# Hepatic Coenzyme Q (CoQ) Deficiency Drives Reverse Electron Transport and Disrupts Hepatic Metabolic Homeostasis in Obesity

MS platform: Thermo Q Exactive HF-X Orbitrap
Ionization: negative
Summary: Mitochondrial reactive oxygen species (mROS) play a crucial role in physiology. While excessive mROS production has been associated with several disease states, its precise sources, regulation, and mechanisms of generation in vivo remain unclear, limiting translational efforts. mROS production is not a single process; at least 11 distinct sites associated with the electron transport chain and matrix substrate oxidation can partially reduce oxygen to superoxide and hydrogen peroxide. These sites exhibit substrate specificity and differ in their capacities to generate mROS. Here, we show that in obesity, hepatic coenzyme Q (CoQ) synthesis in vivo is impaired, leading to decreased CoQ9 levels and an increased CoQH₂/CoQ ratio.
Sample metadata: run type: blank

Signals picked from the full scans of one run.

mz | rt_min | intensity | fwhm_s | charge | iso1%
105.046 | 18.42 | 5.4e3 | 25 | - | -
114.936 | 18.44 | 3.6e4 | 26 | - | -
209.828 | 18.44 | 1.2e4 | 61 | - | -
94.989 | 18.44 | 1.0e4 | 29 | - | -
161.885 | 18.44 | 7.9e3 | 13 | - | -
121.021 | 18.44 | 7.6e3 | 112 | - | -
315.928 | 18.44 | 7.5e3 | 89 | - | -
332.884 | 18.44 | 6.5e3 | 50 | - | -
382.853 | 18.44 | 5.9e3 | 23 | - | -
94.964 | 18.47 | 3.8e4 | 19 | - | -
105.936 | 18.47 | 2.6e4 | 63 | - | -
223.002 | 18.47 | 1.4e4 | 143 | - | -
177.984 | 18.47 | 1.3e4 | 175 | - | -
107.934 | 18.47 | 1.1e4 | 74 | - | -
182.922 | 18.47 | 7.6e3 | 14 | - | -
76.958 | 18.47 | 6.7e3 | 99 | - | -
118.993 | 18.47 | 6.2e3 | 131 | - | -
301.072 | 18.47 | 5.2e3 | 26 | - | -
655.553 | 18.47 | 5.1e3 | 19 | - | -
95.015 | 18.49 | 1.2e4 | 13 | - | -
117.002 | 18.49 | 6.7e3 | 112 | - | -
94.964 | 18.54 | 2.8e4 | 19 | - | -
194.888 | 18.54 | 5.6e3 | 39 | - | -
112.041 | 18.54 | 5.1e3 | 13 | - | -
270.935 | 18.54 | 4.9e3 | 36 | - | -
94.998 | 18.56 | 2.9e4 | 18 | - | -
294.765 | 18.56 | 2.5e4 | 36 | - | -
182.922 | 18.56 | 9.2e3 | 12 | - | -
228.839 | 18.56 | 7.8e3 | 42 | - | -
200.174 | 18.56 | 5.7e3 | 9 | - | -
180.952 | 18.56 | 4.8e3 | 12 | - | -
121.014 | 18.59 | 3.5e4 | 138 | - | -
300.904 | 18.59 | 2.2e4 | 87 | - | -
254.907 | 18.59 | 1.8e4 | 73 | - | -
138.946 | 18.59 | 1.5e4 | 61 | - | -
244.919 | 18.59 | 7.9e3 | 53 | - | -
340.925 | 18.59 | 6.6e3 | 48 | - | -
193.010 | 18.59 | 5.6e3 | 15 | - | -
160.009 | 18.59 | 5.1e3 | 15 | - | -
236.096 | 18.59 | 4.8e3 | 9 | - | -
114.936 | 18.61 | 3.4e4 | 7 | - | -
256.915 | 18.61 | 8.2e3 | 53 | - | -
100.961 | 18.61 | 4.8e3 | 16 | - | -
181.917 | 18.64 | 2.2e4 | 6 | - | -
218.976 | 18.64 | 2.2e4 | 71 | - | -
683.585 | 18.64 | 1.0e4 | 34 | - | -
94.973 | 18.64 | 6.9e3 | 15 | - | -
274.925 | 18.64 | 6.7e3 | 36 | - | -
216.796 | 18.66 | 1.8e4 | 58 | - | -
394.859 | 18.66 | 7.5e3 | 40 | - | -
297.153 | 18.66 | 7.4e3 | 103 | - | -
248.848 | 18.66 | 6.0e3 | 10 | - | -
180.943 | 18.69 | 2.1e4 | 21 | - | -
252.890 | 18.69 | 1.2e4 | 53 | - | -
354.866 | 18.69 | 8.6e3 | 52 | - | -
258.921 | 18.72 | 1.3e4 | 12 | - | -
196.936 | 18.72 | 9.1e3 | 130 | - | -
130.931 | 18.72 | 7.3e3 | 54 | - | -
235.122 | 18.72 | 5.1e3 | 26 | - | -
120.017 | 18.74 | 5.4e4 | 149 | - | -
156.944 | 18.74 | 4.3e4 | 16 | - | -
180.992 | 18.74 | 3.9e4 | 98 | - | -
94.930 | 18.74 | 2.3e4 | 9 | - | -
195.940 | 18.74 | 1.3e4 | 64 | - | -
325.184 | 18.74 | 1.3e4 | 109 | - | -
229.877 | 18.74 | 9.2e3 | 70 | - | -
95.032 | 18.74 | 7.8e3 | 15 | - | -
269.856 | 18.74 | 6.8e3 | 62 | - | -
136.967 | 18.76 | 4.0e4 | 57 | - | -
122.968 | 18.76 | 4.0e4 | 92 | - | -
94.997 | 18.76 | 3.6e4 | 23 | - | -
234.933 | 18.76 | 3.6e4 | 74 | - | -
192.879 | 18.76 | 3.5e4 | 81 | - | -
159.887 | 18.76 | 3.2e4 | 52 | - | -
214.798 | 18.76 | 2.8e4 | 52 | - | -
238.757 | 18.76 | 2.5e4 | 45 | - | -
205.160 | 18.76 | 2.3e4 | 155 | - | -
98.934 | 18.76 | 2.1e4 | 58 | - | -
94.965 | 18.76 | 1.9e4 | 10 | - | -
311.169 | 18.76 | 1.7e4 | 99 | - | -
92.977 | 18.76 | 1.6e4 | 62 | - | -
94.957 | 18.76 | 1.5e4 | 65 | - | -
338.774 | 18.76 | 1.3e4 | 53 | - | -
267.877 | 18.76 | 1.3e4 | 36 | - | -
227.879 | 18.76 | 1.2e4 | 48 | - | -
203.000 | 18.76 | 1.1e4 | 82 | - | -
188.966 | 18.76 | 1.1e4 | 56 | - | -
78.974 | 18.76 | 9.9e3 | 86 | - | -
98.952 | 18.76 | 9.5e3 | 29 | - | -
277.185 | 18.76 | 9.3e3 | 133 | - | -
362.819 | 18.76 | 9.0e3 | 48 | - | -
247.007 | 18.76 | 7.9e3 | 58 | - | -
268.908 | 18.76 | 7.1e3 | 139 | - | -
96.955 | 18.76 | 7.0e3 | 58 | - | -
192.890 | 18.76 | 6.9e3 | 66 | - | -
312.731 | 18.76 | 6.8e3 | 49 | - | -
130.096 | 18.76 | 6.3e3 | 35 | - | -
158.073 | 18.76 | 5.5e3 | 13 | - | -
293.176 | 18.79 | 5.0e4 | 145 | - | -
96.936 | 18.79 | 4.5e4 | 53 | - | -
